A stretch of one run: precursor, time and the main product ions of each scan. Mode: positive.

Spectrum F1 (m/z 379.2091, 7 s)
149.0147|24
214.9411|100
251.1849|17
256.9487|35
258.9472|44
276.9565|15
308.2053|15
318.9841|20
326.2112|36
362.2329|46

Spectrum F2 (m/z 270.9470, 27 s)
112.8978|15
136.9394|11
172.9112|5
270.9485|100

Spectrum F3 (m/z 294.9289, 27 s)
114.8912|2
116.9661|19
136.9395|32
195.0379|60
212.8434|8
212.8601|3
237.0820|66
237.1048|2
267.9624|7
294.9330|100

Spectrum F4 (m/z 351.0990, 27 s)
176.8717|1
252.9201|17
288.9760|3
292.9083|4
351.0999|100

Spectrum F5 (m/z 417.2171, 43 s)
91.0530|4
119.0876|51
120.0890|38
121.0985|6
135.0809|4
180.9710|3
234.8977|5
256.9606|7
356.9382|10
417.2150|100

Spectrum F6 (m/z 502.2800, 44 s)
88.0772|20
119.0849|12
135.0835|3
281.1343|2
379.9266|2
405.3582|4
415.2106|17
502.2785|100

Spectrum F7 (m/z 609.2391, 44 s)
116.9680|10
134.9807|2
195.0359|100
195.0843|1
547.1622|1
609.2382|40

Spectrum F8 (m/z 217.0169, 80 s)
83.0491|8
98.9759|13
111.0438|11
115.9641|6
133.9735|6
155.0704|29
158.0126|6
173.0803|27
175.9842|17
217.0178|100

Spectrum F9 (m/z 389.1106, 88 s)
116.9680|33
134.9789|5
152.9889|2
195.0357|100
207.0323|6
223.0651|9
281.0493|5
329.0085|3
371.0517|20
372.2361|3

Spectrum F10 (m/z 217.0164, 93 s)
83.0497|7
98.9758|11
111.0458|9
115.9623|5
155.0694|25
158.0118|8
173.0799|21
175.9854|16
199.0969|5
217.0170|100

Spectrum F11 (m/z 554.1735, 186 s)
207.0318|10
223.0635|26
266.9994|19
281.0506|25
297.0815|7
355.0702|81
371.1008|100
519.1418|5
537.1445|8
554.1760|19

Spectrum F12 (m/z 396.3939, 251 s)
59.0629|100
71.0874|4
101.0604|14
113.1320|5
149.0233|75
249.0778|9
261.1477|7
379.2134|30
379.2430|6
396.3963|38

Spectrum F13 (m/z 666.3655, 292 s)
223.0512|2
271.2070|2
279.1168|2
335.1761|2
433.1626|3
453.1218|2
509.1830|11
565.2481|8
621.3091|93
666.3687|100

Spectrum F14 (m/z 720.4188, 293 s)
100.1127|9
621.3146|10
720.4172|100

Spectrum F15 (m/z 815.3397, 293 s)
116.9691|9
195.0356|100
621.0298|5
774.1442|14
774.1635|4
815.3406|98

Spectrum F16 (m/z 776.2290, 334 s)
223.0634|7
281.0510|16
341.0183|16
355.0703|44
371.1011|42
429.0885|22
445.1203|24
503.1085|18
741.1957|16
776.2330|100

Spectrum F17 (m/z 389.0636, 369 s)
116.9680|30
134.9783|5
152.9895|2
195.0366|100
329.0107|1
371.0551|17
389.0658|7

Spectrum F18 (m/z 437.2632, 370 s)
59.0628|47
100.1141|18
149.0233|18
256.9670|66
274.9774|24
304.8955|13
377.0637|13
392.2783|11
420.3239|64
437.2651|100

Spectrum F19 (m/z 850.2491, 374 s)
267.0002|5
281.0510|10
341.0171|11
355.0698|44
371.1016|31
429.0895|16
445.1214|18
503.1073|4
815.2115|14
850.2501|100

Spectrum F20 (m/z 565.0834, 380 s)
116.9673|3
195.0357|21
268.9489|2
295.0050|1
310.9954|7
329.0059|12
353.0387|2
369.8800|1
371.0544|100
565.0817|10

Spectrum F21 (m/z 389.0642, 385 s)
116.9686|27
134.9790|4
152.9896|2
195.0366|100
329.0070|1
371.0551|20
389.0668|7

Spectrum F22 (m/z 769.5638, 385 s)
184.0753|21
502.3316|10
575.4944|10
579.5271|15
580.5391|100
597.4924|16
721.4647|11
758.5665|95
758.6171|8
769.5618|17

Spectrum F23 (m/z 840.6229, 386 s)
184.0734|13
502.3511|1
628.9952|1
721.4954|1
780.5586|8
782.5695|100
840.6131|17

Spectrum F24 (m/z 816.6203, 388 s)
184.0731|13
758.5643|100
816.6226|18

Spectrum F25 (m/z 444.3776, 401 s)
59.0629|30
121.0650|11
315.1828|27
384.2120|12
399.2519|30
427.2922|36
427.3201|35
427.3736|14
427.4066|14
444.3819|100

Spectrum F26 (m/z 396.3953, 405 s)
59.0626|79
101.0602|23
149.0224|100
249.0763|16
261.1507|20
277.0202|6
351.2491|8
379.2140|45
379.2412|8
396.3969|42

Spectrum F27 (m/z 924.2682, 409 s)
281.0510|6
341.0191|8
355.0695|25
371.1009|23
429.0902|20
445.1247|10
503.1132|5
519.1456|3
889.2324|10
924.2647|100

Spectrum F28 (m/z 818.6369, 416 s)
184.0739|19
759.5096|2
760.5826|100

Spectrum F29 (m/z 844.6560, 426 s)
184.0721|11
786.5974|100
844.6505|20

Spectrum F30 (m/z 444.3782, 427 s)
59.0637|54
185.1163|18
250.1738|16
299.1672|16
315.1786|39
384.2176|24
427.3072|42
427.3433|25
427.3766|20
444.3763|100

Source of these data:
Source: Homo sapiens
Clinical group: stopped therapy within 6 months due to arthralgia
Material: serum
Treatment: before aromatase inhibitor therapy
Method: positive mode
Time: baseline
Data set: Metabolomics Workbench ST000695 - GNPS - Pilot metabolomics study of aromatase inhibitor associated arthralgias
